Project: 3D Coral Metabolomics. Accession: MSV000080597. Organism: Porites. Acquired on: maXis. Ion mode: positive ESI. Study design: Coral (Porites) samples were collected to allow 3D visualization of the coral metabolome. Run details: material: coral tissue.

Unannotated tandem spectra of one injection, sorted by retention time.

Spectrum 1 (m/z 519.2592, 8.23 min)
>30% | 519.2623
<10% | 113.0570; 139.0618; 143.0326; 164.9243; 184.8896; 193.1509; 197.0827; 211.0431; 213.1072; 307.1183; 363.1716; 405.2499; 420.2728; 422.2965; 472.3539; 473.4951; 517.3535

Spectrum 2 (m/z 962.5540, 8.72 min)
>30% | 445.0736
10-30% | 117.0872; 143.9781; 232.0658; 232.1476; 237.2117; 265.1097; 277.9723; 279.1734; 283.0151; 409.0243; 427.0528; 430.6712; 446.0784; 446.1203; 501.2895; 619.4714; 962.5547

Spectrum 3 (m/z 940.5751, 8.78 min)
>30% | 500.4808; 518.4935; 519.4962; 520.4940; 760.5018
10-30% | 93.0712; 104.1023; 129.0517; 167.0873; 198.8562; 211.0463; 216.9025; 262.2483; 374.7347; 559.6931; 620.9075; 627.4182; 761.5253

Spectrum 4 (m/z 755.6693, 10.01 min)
>30% | 258.8174; 430.6961; 432.6944; 434.6927; 485.7010; 488.6570; 490.6514
10-30% | 254.8213; 362.1325; 370.7388; 381.7498; 428.7047; 434.7801; 486.6592; 487.6917; 543.6567; 546.6196; 752.5670

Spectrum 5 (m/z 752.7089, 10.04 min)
>30% | 374.7388; 376.7334; 427.7396; 428.7011; 430.6942; 432.6938; 434.6918; 483.7022; 488.6515; 490.6521
10-30% | 196.8624; 254.8242; 312.7811; 372.7386; 378.7305; 425.7463; 431.7314; 486.6590

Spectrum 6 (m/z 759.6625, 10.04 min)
>30% | 258.8160; 374.7370; 430.6962; 432.6937; 434.6920; 486.6579; 488.6551; 489.6892; 490.6525; 546.6135; 548.6068; 550.6169
10-30% | 196.8649; 380.8468; 428.6961; 436.6848; 438.6781; 558.6820

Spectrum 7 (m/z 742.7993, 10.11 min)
>30% | 364.8256; 365.7842; 366.8220; 367.7816; 369.7800; 372.7357; 425.7449
10-30% | 80.9444; 262.2536; 312.7834; 314.7734; 368.8191; 370.7415; 371.7774; 374.7455; 422.7834; 423.7506; 475.8052

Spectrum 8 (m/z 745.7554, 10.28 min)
>30% | 314.7764; 367.7863; 369.7784; 372.7375; 374.7405; 423.7448; 425.7428; 427.7391; 428.7011; 429.7375; 430.6970
10-30% | 256.8178; 316.7822; 370.7441; 371.7758; 473.7864; 476.7462; 478.7397

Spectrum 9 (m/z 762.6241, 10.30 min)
>30% | 256.8222; 428.6951; 430.7029; 432.6967; 436.6902; 490.6544; 494.6502; 548.6137; 550.6067; 602.5652; 606.5599
10-30% | 99.0916; 198.8565; 314.7743; 488.6541; 544.6205; 546.6175; 604.5817

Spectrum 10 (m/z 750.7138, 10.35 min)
>30% | 372.7390; 374.7335; 376.7285; 428.7015; 430.6983; 432.6916; 434.6908; 483.7112; 486.6568
10-30% | 198.8589; 369.7786; 370.7386; 425.7393; 427.7411; 429.7401; 431.7370; 483.7937; 485.6882

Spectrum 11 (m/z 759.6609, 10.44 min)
>30% | 430.7005; 432.6903; 436.6942; 488.6569; 490.6509; 492.6516
10-30% | 254.8217; 256.8228; 314.7758; 370.7411; 374.7293; 428.6930; 434.6938; 543.6484; 544.6117; 546.6165; 548.6114; 757.6238

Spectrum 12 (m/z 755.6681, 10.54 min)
>30% | 372.7412; 430.6996; 432.6928; 434.6951; 485.7002; 486.6559; 488.6571; 490.6530; 546.6125
10-30% | 190.0968; 254.8244; 256.8202; 258.8148; 428.7045; 448.9762; 487.6967; 543.6619; 544.6227

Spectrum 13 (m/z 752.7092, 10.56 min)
>30% | 372.7348; 374.7379; 376.7338; 428.7028; 429.7421; 430.6957; 432.6927; 434.6888; 436.6936; 485.6935; 486.6618; 488.6528; 490.6522
10-30% | 196.8588; 254.8194; 370.7445; 482.7469; 483.6889

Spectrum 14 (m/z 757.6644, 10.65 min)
>30% | 256.8258; 488.6557; 490.6533; 544.6150; 546.6153
10-30% | 196.8672; 254.8245; 258.8168; 374.7373; 376.7362; 385.9055; 430.6970; 432.6964; 434.6870; 436.6855; 486.4171; 486.6541; 550.6021

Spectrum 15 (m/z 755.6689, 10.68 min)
>30% | 256.8194; 430.6968; 432.6961; 434.6899; 436.6840; 486.6588; 488.6557; 490.6516
10-30% | 372.7396; 374.7325; 376.7377; 383.9043; 428.7006; 431.7215; 483.7036; 485.6981; 487.6912; 546.6118

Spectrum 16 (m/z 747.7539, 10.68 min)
>30% | 256.8253; 370.7423; 371.7784; 372.7387; 374.7350; 425.7454; 427.7366; 428.7010; 429.7403; 430.6966; 482.7433
10-30% | 314.7782; 367.7863; 422.7921; 423.7445; 424.7759; 432.6949; 533.7531

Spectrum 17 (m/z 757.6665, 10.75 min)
>30% | 430.6970; 434.6911; 488.6550; 490.6533
10-30% | 254.8252; 256.8198; 370.7458; 372.7328; 432.6934; 433.7209; 436.6835; 486.6594; 487.6913; 541.6511; 544.6191; 546.6149; 548.6102; 724.5654

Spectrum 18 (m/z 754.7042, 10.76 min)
>30% | 372.7338; 430.6979; 432.6936; 434.6892; 487.6953; 488.6571; 490.6520
10-30% | 196.8644; 254.8211; 256.8183; 370.7410; 376.7300; 386.3869; 436.6884; 483.7012; 485.6931; 486.6574; 489.6904

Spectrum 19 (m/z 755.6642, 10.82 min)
>30% | 372.7373; 374.7382; 428.6983; 430.6931; 432.6964; 434.6912; 485.6955; 486.6577; 488.6556
10-30% | 198.8604; 254.8224; 256.8202; 258.8156; 383.7615; 429.7341; 431.7274; 490.7348; 537.7475

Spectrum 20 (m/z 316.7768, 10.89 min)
>30% | 79.0615; 80.9441; 82.9426; 99.0897; 149.0553; 159.0966; 163.0778; 175.1218; 186.0869; 187.1133; 198.8538; 200.0778; 219.1159; 232.1604; 238.1103; 258.1207; 283.0235; 315.1751

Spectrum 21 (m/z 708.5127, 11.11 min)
>30% | 495.2663; 551.3311; 607.3919; 663.4587
10-30% | 108.0786; 254.8478; 256.8268; 312.7731; 313.0167; 350.9478; 440.2124; 479.5105; 551.3822; 552.3262; 607.2537; 608.3911; 609.3986; 664.4575

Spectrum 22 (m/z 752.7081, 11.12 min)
>30% | 374.7350; 428.6983; 430.6981; 432.6940; 434.6901; 486.6592; 488.6560
10-30% | 254.8264; 258.8185; 371.7869; 372.7380; 376.7344; 430.7521; 431.7351; 483.7007; 490.6522; 492.6507; 685.4401

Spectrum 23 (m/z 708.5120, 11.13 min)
>30% | 495.2658; 551.3284; 552.3369; 607.3889; 608.3923; 663.4542; 664.4553
10-30% | 80.9425; 164.9178; 196.9014; 211.0490; 249.1609; 258.8175; 312.7780; 372.8935; 416.1185; 496.2710; 553.3298

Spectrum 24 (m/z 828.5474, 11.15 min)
>30% | 165.1107; 166.0962
10-30% | 107.0596; 124.0829; 149.0692; 161.0626; 162.1029; 163.0795; 163.1025; 167.0431; 167.1010; 168.1214; 312.7833; 575.9954
<10% | 225.0841; 371.2018; 451.8941; 632.6603

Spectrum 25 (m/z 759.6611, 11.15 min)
>30% | 196.8671; 254.8255; 256.8182; 372.7336; 376.7331; 430.6965; 432.6949; 434.6936; 488.6515; 490.6525; 546.6138; 548.6100
10-30% | 101.0685; 436.6848; 441.7217; 486.6568; 544.6200; 550.5948

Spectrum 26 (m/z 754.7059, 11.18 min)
>30% | 256.8198; 428.7022; 430.6953; 432.6943; 434.6901; 485.6893; 486.6597; 487.6908; 488.6563; 490.6560; 544.6113
10-30% | 198.8608; 254.8218; 372.7375; 374.7297; 429.7403; 436.6900; 546.6072

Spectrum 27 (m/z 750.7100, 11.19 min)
>30% | 372.7357; 374.7347; 376.7318; 428.7008; 430.6945; 432.6914; 434.6914; 485.6954; 486.6590; 488.6541
10-30% | 258.8189; 316.7736; 370.7387; 378.7195; 427.7376; 480.7469; 481.6982; 538.6962

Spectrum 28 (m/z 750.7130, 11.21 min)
>30% | 374.7415; 428.6993; 430.6940; 432.6933; 488.6529
10-30% | 256.8232; 314.7730; 370.7442; 372.7396; 373.7781; 376.7343; 425.7414; 427.7318; 480.7361; 481.6987; 482.7334; 483.7007; 486.6544

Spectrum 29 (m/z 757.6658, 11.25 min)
>30% | 432.6930; 434.6924; 488.6572; 490.6518; 548.6136
10-30% | 254.8222; 258.8189; 314.7818; 372.7368; 374.7345; 428.7025; 430.6992; 436.6912; 486.6580; 487.6940; 543.6548; 544.6174; 546.6090

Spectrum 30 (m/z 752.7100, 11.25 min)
>30% | 256.8208; 430.6953; 432.6937; 486.6625; 488.6536
10-30% | 254.8204; 314.7821; 371.7770; 372.7382; 374.7335; 427.7379; 428.7008; 429.7286; 434.6944; 483.7020; 485.6938; 487.6901; 490.6509
